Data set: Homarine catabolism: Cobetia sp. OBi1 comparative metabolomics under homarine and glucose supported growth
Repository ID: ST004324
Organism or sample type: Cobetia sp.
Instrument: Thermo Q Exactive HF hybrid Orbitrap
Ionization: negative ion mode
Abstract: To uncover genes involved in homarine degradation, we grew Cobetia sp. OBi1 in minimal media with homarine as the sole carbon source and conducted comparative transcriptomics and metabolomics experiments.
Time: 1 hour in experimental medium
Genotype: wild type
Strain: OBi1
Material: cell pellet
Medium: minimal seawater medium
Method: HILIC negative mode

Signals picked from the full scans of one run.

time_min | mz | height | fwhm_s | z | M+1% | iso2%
6.36 | 61.017 | 1.4e5 | 8 | - | - | -
6.36 | 163.062 | 1.0e5 | 21 | - | - | -
6.36 | 131.035 | 8.7e4 | 7 | - | - | -
6.36 | 149.046 | 4.4e4 | 24 | - | - | -
6.36 | 119.060 | 4.2e4 | 24 | - | - | -
6.36 | 93.017 | 3.3e4 | 69 | - | - | -
6.38 | 136.051 | 1.3e5 | 10 | - | - | -
6.38 | 98.955 | 2.9e4 | 14 | - | - | -
6.38 | 110.043 | 2.7e4 | 10 | - | - | -
6.41 | 227.111 | 4.7e4 | 68 | - | - | -
6.43 | 115.075 | 2.1e5 | 187 | - | - | -
6.43 | 339.904 | 1.8e5 | 99 | - | - | -
6.44 | 258.921 | 4.2e4 | 64 | - | - | -
6.44 | 257.239 | 3.2e4 | 11 | - | - | -
6.44 | 103.014 | 3.2e4 | 20 | - | - | -
6.44 | 203.868 | 2.8e4 | 12 | - | - | -
6.46 | 61.002 | 1.2e5 | 4 | - | - | -
6.46 | 212.016 | 5.4e4 | 22 | - | - | -
6.46 | 94.962 | 3.8e4 | 13 | - | - | -
6.46 | 139.050 | 2.9e4 | 9 | - | - | -
6.49 | 155.009 | 2.2e5 | 45 | - | - | -
6.49 | 142.050 | 2.8e4 | 16 | - | - | -
6.49 | 93.020 | 2.8e4 | 7 | - | - | -
6.49 | 326.188 | 2.8e4 | 17 | - | - | -
6.49 | 117.091 | 2.7e4 | 27 | - | - | -
6.51 | 85.028 | 2.5e5 | 170 | - | - | -
6.51 | 96.984 | 2.0e5 | 467 | - | - | -
6.54 | 121.028 | 1.2e5 | 18 | - | - | -
6.54 | 159.011 | 3.0e4 | 21 | - | - | -
6.57 | 300.963 | 6.6e4 | 40 | - | - | -
6.57 | 98.955 | 3.1e4 | 22 | - | - | -
6.59 | 94.996 | 4.5e4 | 44 | - | - | -
6.59 | 370.869 | 2.9e4 | 7 | - | - | -
6.60 | 112.039 | 2.8e4 | 43 | - | - | -
6.62 | 378.941 | 3.4e4 | 12 | - | - | -
6.63 | 61.004 | 3.6e4 | 9 | - | - | -
6.65 | 105.935 | 9.6e4 | 92 | - | - | -
6.65 | 61.002 | 7.6e4 | 10 | - | - | -
6.67 | 165.077 | 3.3e4 | 16 | - | - | -
6.67 | 131.090 | 2.7e4 | 21 | - | - | -
6.68 | 128.993 | 6.2e4 | 36 | - | - | -
6.68 | 212.019 | 5.5e4 | 19 | - | - | -
6.68 | 79.956 | 4.0e4 | 43 | - | - | -
6.68 | 101.034 | 3.3e4 | 42 | - | - | -
6.68 | 61.009 | 2.8e4 | 11 | - | - | -
6.70 | 226.083 | 1.2e5 | 19 | - | - | -
6.70 | 135.035 | 2.9e4 | 16 | - | - | -
6.70 | 216.089 | 2.7e4 | 8 | - | - | -
6.72 | 93.020 | 4.4e4 | 19 | - | - | -
6.73 | 113.035 | 1.4e5 | 170 | - | - | -
6.75 | 110.035 | 1.9e5 | 29 | - | - | -
6.75 | 136.051 | 1.7e5 | 11 | - | - | -
6.75 | 76.987 | 1.3e5 | 6 | - | - | -
6.75 | 124.051 | 1.0e5 | 10 | - | - | -
6.75 | 138.066 | 9.8e4 | 10 | - | - | -
6.75 | 65.997 | 9.2e4 | 22 | - | - | -
6.75 | 157.051 | 9.1e4 | 10 | - | - | -
6.75 | 147.067 | 8.1e4 | 17 | - | - | -
6.75 | 108.056 | 7.7e4 | 9 | - | - | -
6.75 | 69.008 | 7.1e4 | 7 | - | - | -
6.75 | 116.024 | 5.9e4 | 9 | - | - | -
6.75 | 68.024 | 4.1e4 | 20 | - | - | -
6.75 | 190.073 | 3.4e4 | 8 | - | - | -
6.75 | 93.045 | 3.1e4 | 17 | - | - | -
6.76 | 124.990 | 1.1e5 | 41 | - | - | -
6.76 | 61.004 | 4.9e4 | 23 | - | - | -
6.76 | 219.175 | 3.8e4 | 78 | - | - | -
6.78 | 130.040 | 1.1e5 | 12 | - | - | -
6.78 | 144.056 | 5.4e4 | 9 | - | - | -
6.78 | 198.078 | 4.8e4 | 10 | - | - | -
6.78 | 135.067 | 4.7e4 | 16 | - | - | -
6.78 | 161.082 | 3.7e4 | 16 | - | - | -
6.78 | 174.077 | 3.3e4 | 17 | - | - | -
6.78 | 84.027 | 3.1e4 | 18 | - | - | -
6.78 | 152.046 | 3.1e4 | 12 | - | - | -
6.80 | 107.933 | 4.8e4 | 65 | - | - | -
6.81 | 61.017 | 1.1e5 | 22 | - | - | -
6.81 | 124.050 | 9.1e4 | 5 | - | - | -
6.81 | 186.078 | 7.4e4 | 16 | - | - | -
6.81 | 173.083 | 4.0e4 | 18 | - | - | -
6.81 | 137.023 | 3.3e4 | 12 | - | - | -
6.83 | 272.883 | 4.6e4 | 57 | - | - | -
6.83 | 286.912 | 3.6e4 | 37 | - | - | -
6.83 | 227.108 | 2.8e4 | 8 | - | - | -
6.87 | 121.028 | 1.2e5 | 60 | - | - | -
6.87 | 179.055 | 5.8e4 | 46 | - | - | -
6.87 | 294.179 | 2.8e4 | 5 | - | - | -
6.88 | 95.983 | 7.2e4 | 34 | - | - | -
6.88 | 144.029 | 5.4e4 | 34 | - | - | -
6.88 | 103.014 | 3.7e4 | 66 | - | - | -
6.88 | 156.996 | 2.7e4 | 9 | - | - | -
6.90 | 125.899 | 7.0e4 | 56 | - | - | -
6.90 | 143.034 | 6.3e4 | 67 | - | - | -
6.90 | 378.941 | 3.1e4 | 13 | - | - | -
6.92 | 123.901 | 2.0e5 | 114 | - | - | -
6.92 | 94.962 | 4.3e4 | 39 | - | - | -
6.92 | 215.033 | 3.6e4 | 55 | - | - | -
6.94 | 101.023 | 1.8e5 | 258 | - | - | -
6.94 | 208.934 | 7.3e4 | 44 | - | - | -
6.95 | 76.987 | 1.3e5 | 5 | - | - | -
6.95 | 170.996 | 7.2e4 | 55 | - | - | -
6.95 | 143.070 | 3.5e4 | 82 | - | - | -
6.97 | 78.966 | 6.8e4 | 426 | - | - | -
6.98 | 174.954 | 1.8e5 | 60 | - | - | -
6.98 | 212.017 | 5.7e4 | 11 | - | - | -
7.00 | 61.001 | 2.2e5 | 8 | - | - | -
7.00 | 310.902 | 2.1e5 | 49 | - | - | -
7.00 | 165.018 | 1.1e5 | 69 | - | - | -
7.00 | 125.899 | 6.9e4 | 18 | - | - | -
7.00 | 156.943 | 5.3e4 | 40 | - | - | -
7.02 | 292.104 | 6.9e4 | 25 | - | - | -
7.02 | 188.092 | 6.0e4 | 47 | - | - | -
7.02 | 234.932 | 4.7e4 | 34 | - | - | -
7.02 | 370.869 | 3.1e4 | 35 | - | - | -
7.02 | 94.037 | 3.1e4 | 36 | - | - | -
7.03 | 148.043 | 2.0e5 | 25 | - | - | -
7.03 | 117.928 | 7.2e4 | 85 | - | - | -
7.03 | 176.929 | 3.3e4 | 37 | - | - | -
7.05 | 194.939 | 2.0e5 | 54 | - | - | -
7.05 | 115.033 | 1.0e5 | 13 | - | - | -
7.05 | 119.034 | 6.0e4 | 29 | - | - | -
7.07 | 309.083 | 6.9e4 | 22 | - | - | -
7.07 | 174.961 | 4.4e4 | 48 | - | - | -
7.07 | 308.099 | 2.8e4 | 15 | - | - | -
7.08 | 105.045 | 2.3e5 | 4 | - | - | -
7.08 | 130.040 | 2.2e5 | 5 | - | - | -
7.08 | 131.035 | 1.9e5 | 4 | - | - | -
7.08 | 118.040 | 1.9e5 | 5 | - | - | -
7.08 | 121.051 | 1.9e5 | 4 | - | - | -
7.08 | 133.051 | 1.8e5 | 5 | - | - | -
7.08 | 148.051 | 1.7e5 | 4 | - | - | -
7.08 | 171.067 | 1.5e5 | 7 | - | - | -
7.08 | 157.051 | 1.5e5 | 4 | - | - | -
7.08 | 147.067 | 1.5e5 | 4 | - | - | -
7.08 | 163.062 | 1.4e5 | 11 | - | - | -
7.08 | 159.067 | 1.3e5 | 5 | - | - | -
7.08 | 122.035 | 1.3e5 | 8 | - | - | -
7.08 | 186.078 | 1.3e5 | 5 | - | - | -
7.08 | 150.066 | 1.2e5 | 5 | - | - | -
7.08 | 90.009 | 9.9e4 | 5 | - | - | -
7.08 | 146.071 | 9.8e4 | 5 | - | - | -
7.08 | 93.008 | 8.9e4 | 6 | - | - | -
7.08 | 172.062 | 8.4e4 | 6 | - | - | -
7.08 | 149.046 | 7.0e4 | 14 | - | - | -
7.08 | 121.040 | 6.9e4 | 21 | - | - | -
7.08 | 189.077 | 6.5e4 | 9 | - | - | -
7.08 | 135.067 | 6.2e4 | 10 | - | - | -
7.08 | 198.078 | 6.0e4 | 8 | - | - | -
7.08 | 146.035 | 4.8e4 | 7 | - | - | -
7.08 | 135.055 | 4.6e4 | 7 | - | - | -
7.08 | 162.078 | 4.6e4 | 11 | - | - | -
7.08 | 185.082 | 4.5e4 | 12 | - | - | -
7.08 | 187.062 | 3.8e4 | 21 | - | - | -
7.08 | 200.093 | 3.5e4 | 7 | - | - | -
7.08 | 127.050 | 3.4e4 | 19 | - | - | -
7.10 | 332.884 | 4.0e4 | 50 | - | - | -
7.10 | 131.090 | 3.2e4 | 12 | - | - | -
7.12 | 257.089 | 1.0e5 | 17 | - | - | -
7.12 | 155.946 | 8.5e4 | 47 | - | - | -
7.13 | 93.018 | 3.8e4 | 18 | - | - | -
7.13 | 210.931 | 3.8e4 | 53 | - | - | -
7.13 | 206.046 | 3.5e4 | 55 | - | - | -
7.13 | 366.035 | 3.3e4 | 45 | - | - | -
7.13 | 88.987 | 3.3e4 | 59 | - | - | -
7.13 | 159.011 | 3.3e4 | 22 | - | - | -
7.13 | 325.028 | 2.8e4 | 29 | - | - | -
7.13 | 146.965 | 2.7e4 | 16 | - | - | -
7.15 | 235.953 | 2.5e5 | 57 | - | - | -
7.15 | 313.931 | 8.7e4 | 41 | - | - | -
7.15 | 68.024 | 3.9e4 | 23 | - | - | -
7.15 | 560.876 | 3.6e4 | 32 | - | - | -
7.15 | 125.046 | 3.2e4 | 19 | - | - | -
7.15 | 170.082 | 3.1e4 | 64 | - | - | -
7.15 | 320.085 | 3.0e4 | 16 | - | - | -
7.17 | 131.083 | 2.2e5 | 22 | - | - | -
7.17 | 242.052 | 7.7e4 | 15 | - | - | -
7.17 | 292.192 | 3.6e4 | 9 | - | - | -
7.17 | 160.949 | 2.7e4 | 23 | - | - | -
7.17 | 348.870 | 2.7e4 | 11 | - | - | -
7.18 | 234.921 | 3.9e4 | 40 | - | - | -
7.18 | 110.024 | 3.6e4 | 73 | - | - | -
7.18 | 101.034 | 3.2e4 | 29 | - | - | -
7.20 | 95.975 | 1.3e5 | 90 | - | - | -
7.20 | 292.892 | 1.0e5 | 50 | - | - | -
7.20 | 312.899 | 4.9e4 | 41 | - | - | -
7.20 | 61.027 | 4.8e4 | 26 | - | - | -
7.20 | 105.018 | 4.3e4 | 145 | - | - | -
7.20 | 127.896 | 3.9e4 | 84 | - | - | -
7.21 | 133.051 | 8.8e4 | 5 | - | - | -
7.21 | 61.998 | 8.5e4 | 12 | - | - | -
7.21 | 175.062 | 6.6e4 | 5 | - | - | -
7.21 | 108.019 | 5.9e4 | 6 | - | - | -
7.21 | 346.872 | 3.1e4 | 47 | - | - | -
7.23 | 61.017 | 1.5e5 | 15 | - | - | -
7.23 | 93.020 | 3.4e4 | 14 | - | - | -
7.23 | 212.237 | 2.9e4 | 12 | - | - | -
7.23 | 236.953 | 2.8e4 | 7 | - | - | -
7.23 | 133.991 | 2.8e4 | 16 | - | - | -
7.24 | 94.997 | 5.1e4 | 81 | - | - | -
7.24 | 116.034 | 4.8e4 | 33 | - | - | -
